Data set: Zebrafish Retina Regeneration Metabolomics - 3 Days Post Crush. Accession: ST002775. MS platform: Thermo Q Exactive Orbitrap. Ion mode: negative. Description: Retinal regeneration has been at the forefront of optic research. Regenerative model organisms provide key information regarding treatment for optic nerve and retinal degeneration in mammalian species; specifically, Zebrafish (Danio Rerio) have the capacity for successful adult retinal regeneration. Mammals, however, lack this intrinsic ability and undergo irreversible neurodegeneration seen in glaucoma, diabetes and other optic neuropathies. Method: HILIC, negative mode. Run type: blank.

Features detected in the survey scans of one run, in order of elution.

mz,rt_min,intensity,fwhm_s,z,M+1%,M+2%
471.829,11.65,3.2e4,16,-,-,-
452.928,11.65,2.5e4,22,-,-,-
310.912,11.65,2.3e4,15,-,-,-
332.885,11.67,7.6e4,51,-,-,-
352.848,11.67,3.9e4,22,-,-,-
173.004,11.67,3.5e4,23,-,-,-
295.889,11.68,4.0e4,36,-,-,-
254.907,11.68,4.0e4,26,-,-,-
258.958,11.68,3.6e4,32,-,-,-
432.810,11.68,3.5e4,22,-,-,-
476.910,11.68,2.8e4,8,-,-,-
372.921,11.68,2.7e4,20,-,-,-
247.171,11.68,2.5e4,7,-,-,-
334.939,11.70,1.9e5,37,-,-,-
336.797,11.70,6.8e4,61,-,-,-
316.925,11.70,5.6e4,54,-,-,-
264.161,11.70,4.6e4,131,-,-,-
141.020,11.70,4.0e4,12,-,-,-
368.862,11.70,3.4e4,16,-,-,-
201.113,11.70,2.9e4,27,-,-,-
374.950,11.72,6.4e4,55,-,-,-
205.160,11.72,3.9e4,43,-,-,-
147.029,11.74,4.3e4,6,-,-,-
312.907,11.75,1.1e5,34,-,-,-
316.983,11.75,8.1e4,35,-,-,-
342.799,11.75,5.3e4,17,-,-,-
313.899,11.77,8.2e4,46,-,-,-
221.182,11.77,3.9e4,197,-,-,-
88.003,11.77,3.7e4,14,-,-,-
218.858,11.79,4.4e4,21,-,-,-
207.946,11.79,4.4e4,14,-,-,-
136.016,11.79,4.2e4,54,-,-,-
353.218,11.79,3.7e4,9,-,-,-
314.897,11.79,3.5e4,37,-,-,-
163.840,11.79,3.0e4,19,-,-,-
294.943,11.81,1.3e5,42,-,-,-
352.225,11.81,5.2e4,45,-,-,-
393.102,11.81,4.9e4,111,-,-,-
161.941,11.81,4.8e4,64,-,-,-
335.939,11.81,3.7e4,34,-,-,-
293.946,11.82,1.7e5,45,-,-,-
315.928,11.82,9.9e4,55,-,-,-
141.020,11.82,6.0e4,14,-,-,-
180.956,11.82,4.2e4,36,-,-,-
396.765,11.82,3.6e4,23,-,-,-
339.762,11.82,3.3e4,8,-,-,-
163.040,11.82,3.2e4,15,-,-,-
174.955,11.84,1.6e5,43,-,-,-
196.994,11.84,1.3e5,60,-,-,-
117.926,11.84,5.9e4,112,-,-,-
789.457,11.84,4.2e4,13,-,-,-
498.972,11.84,4.1e4,65,-,-,-
354.833,11.84,3.9e4,48,-,-,-
124.003,11.84,3.2e4,29,-,-,-
316.780,11.86,1.2e5,95,-,-,-
131.034,11.86,1.2e5,67,-,-,-
131.019,11.86,4.1e4,34,-,-,-
99.044,11.86,3.8e4,473,-,-,-
394.903,11.86,3.3e4,15,-,-,-
116.914,11.88,8.9e4,30,-,-,-
116.941,11.88,7.9e4,25,-,-,-
202.906,11.88,7.8e4,16,-,-,-
257.961,11.88,5.2e4,31,-,-,-
187.134,11.88,4.4e4,18,-,-,-
217.878,11.88,4.1e4,65,-,-,-
175.087,11.88,4.0e4,51,-,-,-
119.024,11.88,3.9e4,32,-,-,-
205.135,11.88,3.8e4,18,-,-,-
161.045,11.88,3.8e4,24,-,-,-
71.013,11.88,3.8e4,76,-,-,-
429.052,11.88,3.6e4,34,-,-,-
372.844,11.88,3.6e4,26,-,-,-
143.034,11.88,3.1e4,9,-,-,-
235.122,11.89,5.3e4,9,-,-,-
389.165,11.89,3.8e4,14,-,-,-
186.158,11.89,3.3e4,30,-,-,-
301.073,11.89,3.2e4,13,-,-,-
221.122,11.89,2.9e4,5,-,-,-
239.068,11.89,2.7e4,10,-,-,-
158.932,11.91,6.0e4,22,-,-,-
202.906,11.93,1.1e5,8,-,-,-
104.024,11.93,8.5e4,39,-,-,-
258.845,11.93,4.3e4,26,-,-,-
173.045,11.93,4.2e4,15,-,-,-
110.024,11.93,3.9e4,15,-,-,-
127.049,11.93,3.7e4,17,-,-,-
431.049,11.93,3.2e4,12,-,-,-
167.065,11.94,7.8e4,57,-,-,-
178.062,11.94,7.2e4,86,-,-,-
183.102,11.94,4.4e4,34,-,-,-
90.009,11.94,3.7e4,27,-,-,-
161.935,11.94,2.9e4,12,-,-,-
161.943,11.96,7.1e4,62,-,-,-
317.903,11.96,7.0e4,32,-,-,-
141.020,11.96,6.3e4,5,-,-,-
365.268,11.96,4.7e4,65,-,-,-
176.904,11.96,3.4e4,7,-,-,-
146.053,11.98,4.0e4,9,-,-,-
171.027,11.98,3.0e4,18,-,-,-
241.181,11.98,2.7e4,8,-,-,-
380.257,12.00,5.2e4,38,-,-,-
245.895,12.00,2.9e4,12,-,-,-
197.155,12.01,6.0e4,21,-,-,-
158.893,12.01,4.5e4,19,-,-,-
149.060,12.01,4.4e4,75,-,-,-
244.898,12.03,5.2e4,47,-,-,-
377.870,12.03,4.0e4,7,-,-,-
251.149,12.03,3.7e4,9,-,-,-
337.237,12.05,6.5e4,85,-,-,-
375.180,12.05,6.0e4,83,-,-,-
228.205,12.05,5.3e4,39,-,-,-
134.080,12.05,4.5e4,23,-,-,-
141.923,12.05,4.5e4,44,-,-,-
141.055,12.05,4.1e4,10,-,-,-
317.780,12.05,4.0e4,36,-,-,-
390.295,12.05,3.6e4,25,-,-,-
438.688,12.05,3.6e4,6,-,-,-
101.923,12.05,3.3e4,9,-,-,-
243.900,12.07,7.4e4,77,-,-,-
496.974,12.07,4.7e4,46,-,-,-
120.019,12.07,4.4e4,29,-,-,-
220.147,12.07,4.0e4,23,-,-,-
145.076,12.07,3.1e4,10,-,-,-
147.029,12.08,7.3e4,14,-,-,-
103.003,12.08,3.6e4,29,-,-,-
207.946,12.10,4.4e4,15,-,-,-
389.165,12.10,4.3e4,28,-,-,-
71.013,12.10,4.2e4,42,-,-,-
99.044,12.10,3.7e4,35,-,-,-
215.129,12.10,3.5e4,17,-,-,-
186.158,12.10,3.2e4,7,-,-,-
257.961,12.12,4.8e4,4,-,-,-
414.888,12.12,3.1e4,10,-,-,-
143.034,12.14,2.9e4,14,-,-,-
198.932,12.15,2.1e5,95,-,-,-
202.906,12.15,1.2e5,21,-,-,-
141.020,12.15,7.6e4,20,-,-,-
170.090,12.15,4.4e4,27,-,-,-
272.933,12.15,3.3e4,9,-,-,-
141.030,12.15,3.0e4,9,-,-,-
158.918,12.17,5.9e4,8,-,-,-
240.943,12.17,5.3e4,76,-,-,-
221.122,12.17,5.0e4,23,-,-,-
207.114,12.17,4.6e4,36,-,-,-
163.912,12.17,4.2e4,55,-,-,-
144.959,12.17,4.1e4,9,-,-,-
206.155,12.17,3.4e4,23,-,-,-
110.975,12.19,5.1e4,102,-,-,-
110.035,12.19,3.6e4,10,-,-,-
215.017,12.21,4.6e4,39,-,-,-
122.024,12.21,3.7e4,14,-,-,-
211.929,12.21,3.0e4,8,-,-,-
190.859,12.24,4.2e4,48,-,-,-
175.887,12.24,3.5e4,23,-,-,-
132.867,12.24,3.0e4,9,-,-,-
339.762,12.26,4.8e4,36,-,-,-
183.102,12.26,4.2e4,23,-,-,-
161.893,12.26,3.8e4,42,-,-,-
145.076,12.28,4.0e4,13,-,-,-
158.956,12.29,5.4e4,34,-,-,-
201.113,12.29,4.7e4,64,-,-,-
136.999,12.29,4.6e4,46,-,-,-
116.025,12.29,3.9e4,31,-,-,-
157.921,12.29,3.3e4,13,-,-,-
152.035,12.31,4.6e4,159,-,-,-
461.016,12.33,4.7e4,64,-,-,-
316.925,12.33,3.6e4,12,-,-,-
177.040,12.33,3.3e4,7,-,-,-
68.013,12.33,3.3e4,18,-,-,-
244.917,12.33,3.1e4,6,-,-,-
328.169,12.33,2.8e4,10,-,-,-
191.092,12.35,3.9e4,22,-,-,-
143.034,12.35,3.8e4,4,-,-,-
429.052,12.35,3.7e4,16,-,-,-
113.988,12.36,5.4e4,184,-,-,-
155.005,12.36,5.1e4,66,-,-,-
185.932,12.36,3.7e4,8,-,-,-
144.959,12.36,3.3e4,10,-,-,-
264.941,12.36,3.0e4,14,-,-,-
258.845,12.38,4.5e4,17,-,-,-
339.201,12.38,4.5e4,63,-,-,-
160.954,12.38,4.5e4,38,-,-,-
113.035,12.38,3.8e4,16,-,-,-
163.040,12.38,3.5e4,16,-,-,-
186.158,12.38,2.9e4,6,-,-,-
216.979,12.42,3.4e4,5,-,-,-
112.003,12.43,5.4e4,19,-,-,-
108.019,12.43,4.3e4,51,-,-,-
116.947,12.43,3.8e4,24,-,-,-
197.155,12.43,3.5e4,7,-,-,-
132.867,12.45,3.7e4,5,-,-,-
223.927,12.47,1.7e5,58,-,-,-
205.135,12.47,3.7e4,25,-,-,-
110.024,12.47,3.6e4,13,-,-,-
191.007,12.49,8.6e4,22,-,-,-
213.150,12.49,5.4e4,115,-,-,-
272.933,12.49,4.9e4,57,-,-,-
124.003,12.49,4.5e4,4,-,-,-
184.937,12.49,4.1e4,44,-,-,-
218.858,12.49,4.0e4,32,-,-,-
165.837,12.49,3.9e4,9,-,-,-
239.068,12.49,3.9e4,12,-,-,-
355.189,12.49,3.6e4,8,-,-,-
125.035,12.49,3.5e4,12,-,-,-
194.111,12.50,3.9e4,57,-,-,-
206.155,12.50,3.4e4,14,-,-,-
141.030,12.50,3.4e4,14,-,-,-
399.891,12.50,3.0e4,21,-,-,-
107.035,12.52,3.6e4,18,-,-,-
211.000,12.54,7.0e4,165,-,-,-
141.020,12.54,6.7e4,18,-,-,-
159.935,12.54,4.8e4,87,-,-,-
496.974,12.54,4.4e4,47,-,-,-
308.905,12.54,4.0e4,40,-,-,-
215.017,12.54,3.9e4,9,-,-,-
168.986,12.56,1.1e5,53,-,-,-
117.926,12.56,3.3e4,5,-,-,-
208.098,12.56,2.8e4,5,-,-,-
339.924,12.57,5.8e4,57,-,-,-
317.780,12.57,3.4e4,14,-,-,-
87.712,12.57,3.3e4,10,-,-,-
281.886,12.57,3.0e4,9,-,-,-
147.029,12.59,7.9e4,77,-,-,-
297.154,12.59,5.2e4,141,-,-,-
353.218,12.59,4.5e4,73,-,-,-
192.911,12.59,3.6e4,21,-,-,-
138.910,12.61,2.0e5,58,-,-,-
192.111,12.61,5.9e4,34,-,-,-
323.814,12.61,5.1e4,48,-,-,-
176.083,12.61,5.0e4,161,-,-,-
244.917,12.61,4.4e4,68,-,-,-
228.205,12.61,4.3e4,60,-,-,-
390.296,12.61,4.2e4,40,-,-,-
226.109,12.61,4.0e4,28,-,-,-
328.170,12.61,3.1e4,9,-,-,-
243.010,12.63,2.1e5,99,-,-,-
338.762,12.63,1.2e5,103,-,-,-
166.012,12.63,8.9e4,57,-,-,-
116.941,12.63,6.8e4,44,-,-,-
174.954,12.63,6.5e4,25,-,-,-
161.894,12.63,4.2e4,26,-,-,-
247.171,12.63,4.2e4,6,-,-,-
215.981,12.63,4.1e4,22,-,-,-
251.149,12.63,3.9e4,29,-,-,-
176.127,12.63,3.9e4,55,-,-,-
411.113,12.63,3.8e4,7,-,-,-
181.009,12.63,3.7e4,10,-,-,-
138.030,12.63,3.2e4,12,-,-,-
124.001,12.64,1.5e5,48,-,-,-
141.020,12.64,6.1e4,14,-,-,-
116.940,12.68,7.9e4,37,-,-,-
148.096,12.68,4.8e4,40,-,-,-
97.930,12.68,4.0e4,44,-,-,-
235.122,12.68,3.8e4,7,-,-,-
141.055,12.68,3.5e4,45,-,-,-
350.851,12.70,4.8e4,44,-,-,-
170.090,12.70,4.0e4,15,-,-,-
258.845,12.70,3.7e4,7,-,-,-
119.024,12.70,3.7e4,21,-,-,-
76.958,12.70,3.6e4,9,-,-,-
148.023,12.70,3.1e4,12,-,-,-
238.969,12.70,2.7e4,10,-,-,-
80.011,12.71,5.9e4,46,-,-,-
202.903,12.71,3.9e4,20,-,-,-
157.921,12.71,3.5e4,9,-,-,-
90.009,12.71,3.5e4,13,-,-,-
113.035,12.71,2.8e4,7,-,-,-
264.161,12.73,4.2e4,37,-,-,-
103.003,12.73,3.7e4,59,-,-,-
136.877,12.73,3.0e4,19,-,-,-
429.052,12.75,4.0e4,20,-,-,-
158.948,12.75,3.3e4,9,-,-,-
196.869,12.77,3.5e4,23,-,-,-
116.941,12.78,3.8e4,13,-,-,-
202.906,12.80,1.3e5,41,-,-,-
149.060,12.80,4.6e4,23,-,-,-
238.836,12.80,3.9e4,20,-,-,-
216.979,12.82,3.5e4,15,-,-,-
158.893,12.83,5.1e4,115,-,-,-
207.114,12.83,4.2e4,77,-,-,-
143.034,12.83,4.0e4,30,-,-,-
117.003,12.83,3.1e4,7,-,-,-
139.910,12.83,3.0e4,7,-,-,-
181.009,12.85,4.4e4,8,-,-,-
317.780,12.85,4.0e4,16,-,-,-
195.087,12.85,3.4e4,8,-,-,-
88.003,12.85,3.3e4,46,-,-,-
183.992,12.87,1.1e5,62,-,-,-
221.122,12.87,4.4e4,52,-,-,-
116.937,12.87,3.4e4,10,-,-,-
365.268,12.87,3.3e4,7,-,-,-
247.171,12.87,3.1e4,6,-,-,-
205.135,12.89,3.3e4,9,-,-,-
299.858,12.90,5.8e4,77,-,-,-
105.045,12.90,4.6e4,77,-,-,-
141.030,12.90,4.3e4,48,-,-,-
168.890,12.90,3.9e4,10,-,-,-
170.090,12.90,3.8e4,15,-,-,-
186.158,12.90,3.7e4,25,-,-,-
380.257,12.90,3.4e4,16,-,-,-
110.035,12.90,3.2e4,23,-,-,-
125.024,12.90,3.1e4,10,-,-,-
158.090,12.90,2.9e4,8,-,-,-
143.964,12.92,4.9e4,15,-,-,-
132.991,12.94,9.3e4,75,-,-,-
355.189,12.94,4.1e4,6,-,-,-
187.134,12.94,3.9e4,63,-,-,-
192.856,12.94,3.8e4,32,-,-,-
108.019,12.94,3.6e4,35,-,-,-
498.971,12.97,4.4e4,80,-,-,-
265.938,12.97,3.3e4,7,-,-,-
390.296,12.97,3.3e4,19,-,-,-
145.076,12.99,3.9e4,13,-,-,-
176.127,13.01,4.2e4,7,-,-,-
207.946,13.01,4.1e4,31,-,-,-
175.087,13.01,3.4e4,25,-,-,-
352.225,13.01,3.1e4,24,-,-,-
158.943,13.03,2.0e5,35,-,-,-
170.082,13.03,4.0e4,55,-,-,-
99.044,13.03,3.7e4,25,-,-,-
220.147,13.03,3.5e4,13,-,-,-
125.035,13.03,3.4e4,14,-,-,-
179.071,13.03,3.0e4,9,-,-,-
174.954,13.04,5.7e4,8,-,-,-
141.020,13.04,5.5e4,13,-,-,-
351.135,13.04,4.7e4,85,-,-,-
226.109,13.04,3.6e4,10,-,-,-
215.981,13.04,3.6e4,12,-,-,-
97.971,13.06,1.6e5,82,-,-,-
530.467,13.06,3.8e4,13,-,-,-
260.863,13.06,3.6e4,10,-,-,-
160.954,13.06,3.4e4,42,-,-,-
247.171,13.06,3.0e4,9,-,-,-
163.949,13.10,4.2e4,53,-,-,-
174.954,13.10,4.2e4,10,-,-,-
97.930,13.10,4.2e4,10,-,-,-
168.836,13.10,3.4e4,9,-,-,-
158.918,13.11,4.4e4,25,-,-,-
158.959,13.11,4.3e4,16,-,-,-
122.024,13.11,3.9e4,125,-,-,-
116.916,13.11,3.6e4,12,-,-,-
372.973,13.11,3.2e4,5,-,-,-
199.926,13.11,3.0e4,9,-,-,-
117.932,13.13,9.3e4,18,-,-,-
164.839,13.13,5.4e4,19,-,-,-
141.936,13.13,3.0e4,13,-,-,-
177.884,13.13,3.0e4,6,-,-,-
97.977,13.15,2.9e4,8,-,-,-
116.025,13.17,4.4e4,13,-,-,-
113.035,13.17,3.3e4,10,-,-,-
110.035,13.20,3.5e4,4,-,-,-
239.068,13.22,4.1e4,38,-,-,-
210.842,13.22,2.9e4,8,-,-,-
121.040,13.24,6.3e4,45,-,-,-
87.019,13.24,4.0e4,107,-,-,-
90.009,13.24,3.8e4,68,-,-,-
264.951,13.25,5.0e4,48,-,-,-
88.003,13.25,3.8e4,8,-,-,-
194.111,13.25,3.6e4,18,-,-,-
234.843,13.25,3.4e4,5,-,-,-
117.003,13.25,3.4e4,24,-,-,-
317.780,13.25,3.1e4,8,-,-,-
148.023,13.27,3.9e4,12,-,-,-
148.095,13.27,3.7e4,15,-,-,-
141.055,13.27,3.2e4,26,-,-,-
238.836,13.27,3.2e4,15,-,-,-
187.884,13.27,3.2e4,8,-,-,-
282.253,13.27,3.0e4,8,-,-,-
202.906,13.29,9.9e4,29,-,-,-
146.053,13.29,3.3e4,32,-,-,-
365.268,13.29,3.3e4,8,-,-,-
170.090,13.29,3.2e4,10,-,-,-
105.045,13.29,3.2e4,20,-,-,-
218.858,13.31,3.7e4,20,-,-,-
99.044,13.32,4.4e4,12,-,-,-
104.024,13.32,4.0e4,16,-,-,-
208.825,13.32,3.2e4,12,-,-,-
158.090,13.32,2.8e4,10,-,-,-
141.020,13.34,6.3e4,21,-,-,-
163.911,13.34,4.7e4,44,-,-,-
314.806,13.34,4.6e4,34,-,-,-
294.832,13.34,4.1e4,19,-,-,-
110.024,13.34,3.6e4,6,-,-,-
215.877,13.34,3.3e4,17,-,-,-
234.820,13.34,3.0e4,13,-,-,-
164.839,13.36,6.4e4,8,-,-,-
161.943,13.36,6.2e4,46,-,-,-
158.917,13.36,5.1e4,17,-,-,-
144.959,13.36,5.0e4,128,-,-,-
125.035,13.36,3.3e4,10,-,-,-
353.217,13.38,3.8e4,34,-,-,-
289.897,13.38,3.4e4,9,-,-,-
350.851,13.39,3.2e4,20,-,-,-
131.956,13.41,4.1e4,74,-,-,-
177.040,13.41,3.9e4,50,-,-,-
172.106,13.41,3.9e4,43,-,-,-
158.956,13.43,4.4e4,31,-,-,-
301.073,13.43,2.9e4,9,-,-,-
257.240,13.45,3.1e4,8,-,-,-
137.986,13.46,3.5e4,21,-,-,-
